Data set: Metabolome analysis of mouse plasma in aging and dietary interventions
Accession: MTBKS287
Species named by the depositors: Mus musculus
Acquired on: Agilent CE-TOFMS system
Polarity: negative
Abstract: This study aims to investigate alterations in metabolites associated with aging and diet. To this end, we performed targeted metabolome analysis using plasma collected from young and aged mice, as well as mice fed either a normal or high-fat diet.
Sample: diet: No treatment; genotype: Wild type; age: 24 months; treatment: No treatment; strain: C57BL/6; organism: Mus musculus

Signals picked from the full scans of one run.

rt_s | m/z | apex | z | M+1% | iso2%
490 | 134.047 | 2.1e3 | - | - | -
491 | 60.691 | 3.2e3 | - | - | -
491 | 118.110 | 1.8e3 | - | - | -
492 | 60.536 | 3.9e3 | - | - | -
492 | 92.514 | 2.0e3 | - | - | -
492 | 118.660 | 1.6e3 | - | - | -
492 | 60.890 | 2.6e3 | - | - | -
493 | 119.962 | 6.3e3 | - | - | -
493 | 92.218 | 4.3e3 | - | - | -
493 | 58.803 | 4.1e3 | - | - | -
494 | 59.608 | 1.6e4 | - | - | -
494 | 58.546 | 3.1e3 | - | - | -
494 | 72.993 | 1.6e3 | - | - | -
496 | 119.733 | 9.5e3 | - | - | -
496 | 120.971 | 2.4e3 | - | - | -
496 | 121.509 | 1.8e3 | - | - | -
496 | 92.147 | 1.1e4 | - | - | -
496 | 655.996 | 1.6e3 | - | - | -
497 | 121.176 | 2.3e3 | - | - | -
498 | 60.121 | 8.9e3 | - | - | -
498 | 120.684 | 2.9e3 | - | - | -
499 | 119.516 | 1.6e4 | - | - | -
499 | 60.636 | 3.4e3 | - | - | -
499 | 118.616 | 1.7e3 | - | - | -
500 | 58.847 | 4.0e3 | - | - | -
500 | 58.825 | 4.0e3 | - | - | -
501 | 60.428 | 4.3e3 | - | - | -
501 | 118.540 | 1.8e3 | - | - | -
502 | 60.800 | 2.8e3 | - | - | -
503 | 60.663 | 3.3e3 | - | - | -
504 | 59.604 | 1.6e4 | - | - | -
504 | 60.166 | 6.7e3 | - | - | -
504 | 58.749 | 4.2e3 | - | - | -
504 | 124.036 | 2.2e3 | - | - | -
504 | 120.243 | 5.6e3 | - | - | -
504 | 58.683 | 4.1e3 | - | - | -
505 | 59.918 | 7.8e3 | - | - | -
506 | 59.983 | 1.7e4 | - | - | -
506 | 59.653 | 1.5e4 | - | - | -
506 | 59.891 | 8.2e3 | - | - | -
506 | 60.992 | 6.0e3 | - | - | -
506 | 92.191 | 4.7e3 | - | - | -
506 | 120.383 | 4.2e3 | - | - | -
507 | 62.024 | 2.1e3 | - | - | -
507 | 118.882 | 1.5e3 | - | - | -
508 | 60.184 | 6.6e3 | - | - | -
508 | 60.555 | 3.7e3 | - | - | -
509 | 59.815 | 9.4e3 | - | - | -
510 | 91.039 | 2.5e3 | - | - | -
510 | 77.023 | 1.6e3 | - | - | -
510 | 58.723 | 4.2e3 | - | - | -
511 | 60.446 | 4.2e3 | - | - | -
511 | 61.491 | 1.8e3 | - | - | -
513 | 92.358 | 3.0e3 | - | - | -
513 | 61.090 | 3.0e3 | - | - | -
513 | 118.489 | 1.8e3 | - | - | -
513 | 655.995 | 1.7e3 | - | - | -
513 | 92.565 | 1.6e3 | - | - | -
513 | 118.787 | 1.5e3 | - | - | -
513 | 121.702 | 1.5e3 | - | - | -
514 | 60.207 | 6.1e3 | - | - | -
514 | 92.219 | 4.3e3 | - | - | -
514 | 60.727 | 3.1e3 | - | - | -
514 | 128.999 | 2.1e3 | - | - | -
515 | 118.527 | 1.7e3 | - | - | -
515 | 118.844 | 1.6e3 | - | - | -
516 | 58.972 | 4.3e3 | - | - | -
516 | 58.538 | 2.9e3 | - | - | -
516 | 120.920 | 2.4e3 | - | - | -
516 | 61.263 | 2.0e3 | - | - | -
516 | 60.988 | 5.4e3 | - | - | -
516 | 80.976 | 3.1e3 | - | - | -
517 | 60.130 | 8.7e3 | - | - | -
517 | 94.015 | 4.8e3 | - | - | -
517 | 118.597 | 1.7e3 | - | - | -
518 | 92.133 | 1.1e4 | - | - | -
518 | 92.571 | 1.6e3 | - | - | -
518 | 59.950 | 7.3e3 | - | - | -
518 | 92.162 | 5.9e3 | - | - | -
518 | 120.811 | 2.6e3 | - | - | -
518 | 61.509 | 1.7e3 | - | - | -
519 | 60.166 | 6.6e3 | - | - | -
519 | 120.882 | 2.5e3 | - | - | -
520 | 118.262 | 2.0e3 | - | - | -
520 | 92.218 | 4.4e3 | - | - | -
521 | 121.304 | 1.9e3 | - | - | -
521 | 118.490 | 1.8e3 | - | - | -
521 | 118.022 | 1.6e3 | - | - | -
522 | 118.312 | 1.8e3 | - | - | -
522 | 92.638 | 1.5e3 | - | - | -
522 | 61.090 | 2.9e3 | - | - | -
522 | 60.868 | 2.6e3 | - | - | -
524 | 119.479 | 1.7e4 | - | - | -
524 | 655.986 | 1.5e3 | - | - | -
524 | 118.928 | 1.7e3 | - | - | -
525 | 67.968 | 9.4e3 | - | - | -
525 | 73.029 | 1.6e3 | - | - | -
526 | 61.381 | 1.9e3 | - | - | -
526 | 96.978 | 1.6e4 | - | - | -
528 | 60.130 | 8.3e3 | - | - | -
528 | 74.939 | 1.0e4 | - | - | -
528 | 69.964 | 5.5e3 | - | - | -
528 | 98.968 | 4.9e3 | - | - | -
528 | 82.973 | 1.6e3 | - | - | -
530 | 120.358 | 4.5e3 | - | - | -
530 | 60.686 | 3.3e3 | - | - | -
530 | 120.952 | 2.5e3 | - | - | -
530 | 121.291 | 2.1e3 | - | - | -
530 | 61.747 | 1.6e3 | - | - | -
530 | 121.663 | 1.5e3 | - | - | -
530 | 60.207 | 6.6e3 | - | - | -
530 | 119.963 | 6.4e3 | - | - | -
530 | 155.004 | 1.7e3 | - | - | -
531 | 118.173 | 2.0e3 | - | - | -
532 | 60.184 | 6.8e3 | - | - | -
532 | 58.696 | 4.3e3 | - | - | -
532 | 61.090 | 3.1e3 | - | - | -
532 | 60.093 | 1.0e4 | - | - | -
532 | 118.237 | 2.0e3 | - | - | -
532 | 118.059 | 1.9e3 | - | - | -
532 | 150.048 | 1.6e3 | - | - | -
533 | 61.682 | 1.5e3 | - | - | -
534 | 59.983 | 1.7e4 | - | - | -
534 | 92.133 | 1.1e4 | - | - | -
534 | 120.665 | 3.1e3 | - | - | -
534 | 61.756 | 1.6e3 | - | - | -
535 | 92.264 | 3.9e3 | - | - | -
535 | 121.503 | 1.7e3 | - | - | -
536 | 110.973 | 5.5e3 | - | - | -
536 | 92.319 | 3.5e3 | - | - | -
537 | 58.910 | 4.3e3 | - | - | -
538 | 60.519 | 4.1e3 | - | - | -
538 | 124.952 | 3.8e3 | - | - | -
538 | 60.799 | 3.0e3 | - | - | -
538 | 121.143 | 2.7e3 | - | - | -
538 | 119.516 | 1.7e4 | - | - | -
538 | 118.927 | 1.8e3 | - | - | -
539 | 119.649 | 1.3e4 | - | - | -
539 | 79.957 | 2.7e3 | - | - | -
539 | 61.391 | 2.0e3 | - | - | -
539 | 61.582 | 1.8e3 | - | - | -
540 | 120.173 | 7.3e3 | - | - | -
540 | 94.018 | 4.2e3 | - | - | -
540 | 61.418 | 1.8e3 | - | - | -
540 | 120.677 | 3.1e3 | - | - | -
540 | 61.094 | 2.9e3 | - | - | -
541 | 59.891 | 8.6e3 | - | - | -
541 | 106.021 | 1.8e3 | - | - | -
541 | 61.701 | 1.6e3 | - | - | -
542 | 119.554 | 1.6e4 | - | - | -
542 | 123.985 | 1.7e3 | - | - | -
542 | 118.895 | 1.5e3 | - | - | -
543 | 150.048 | 1.7e3 | - | - | -
544 | 60.166 | 7.0e3 | - | - | -
544 | 118.565 | 1.9e3 | - | - | -
544 | 137.048 | 2.2e3 | - | - | -
545 | 92.191 | 4.9e3 | - | - | -
545 | 77.995 | 4.7e3 | - | - | -
546 | 60.093 | 1.0e4 | - | - | -
546 | 118.268 | 2.1e3 | - | - | -
546 | 155.004 | 1.7e3 | - | - | -
546 | 121.432 | 1.8e3 | - | - | -
547 | 62.024 | 2.4e3 | - | - | -
548 | 59.824 | 9.8e3 | - | - | -
548 | 123.990 | 1.5e3 | - | - | -
548 | 59.689 | 1.3e4 | - | - | -
549 | 92.162 | 5.9e3 | - | - | -
549 | 94.015 | 4.9e3 | - | - | -
549 | 61.186 | 2.3e3 | - | - | -
549 | 118.337 | 1.9e3 | - | - | -
549 | 92.639 | 1.6e3 | - | - | -
550 | 92.133 | 1.2e4 | - | - | -
550 | 59.941 | 8.0e3 | - | - | -
550 | 61.354 | 2.2e3 | - | - | -
550 | 92.661 | 1.6e3 | - | - | -
550 | 60.130 | 8.7e3 | - | - | -
550 | 61.788 | 1.5e3 | - | - | -
551 | 60.591 | 3.5e3 | - | - | -
551 | 152.060 | 2.2e3 | - | - | -
551 | 144.991 | 2.2e3 | - | - | -
552 | 120.358 | 4.9e3 | - | - | -
552 | 120.607 | 3.5e3 | - | - | -
552 | 118.831 | 1.6e3 | - | - | -
552 | 119.988 | 6.3e3 | - | - | -
552 | 58.767 | 4.2e3 | - | - | -
552 | 91.036 | 2.0e3 | - | - | -
553 | 58.941 | 4.7e3 | - | - | -
553 | 92.219 | 4.6e3 | - | - | -
553 | 77.022 | 1.6e3 | - | - | -
554 | 92.291 | 3.8e3 | - | - | -
554 | 92.336 | 3.2e3 | - | - | -
556 | 121.355 | 2.1e3 | - | - | -
556 | 120.243 | 5.6e3 | - | - | -
556 | 150.048 | 1.6e3 | - | - | -
556 | 118.857 | 1.6e3 | - | - | -
557 | 118.692 | 1.7e3 | - | - | -
558 | 118.249 | 2.1e3 | - | - | -
558 | 144.996 | 2.0e3 | - | - | -
558 | 121.586 | 1.6e3 | - | - | -
558 | 60.184 | 7.0e3 | - | - | -
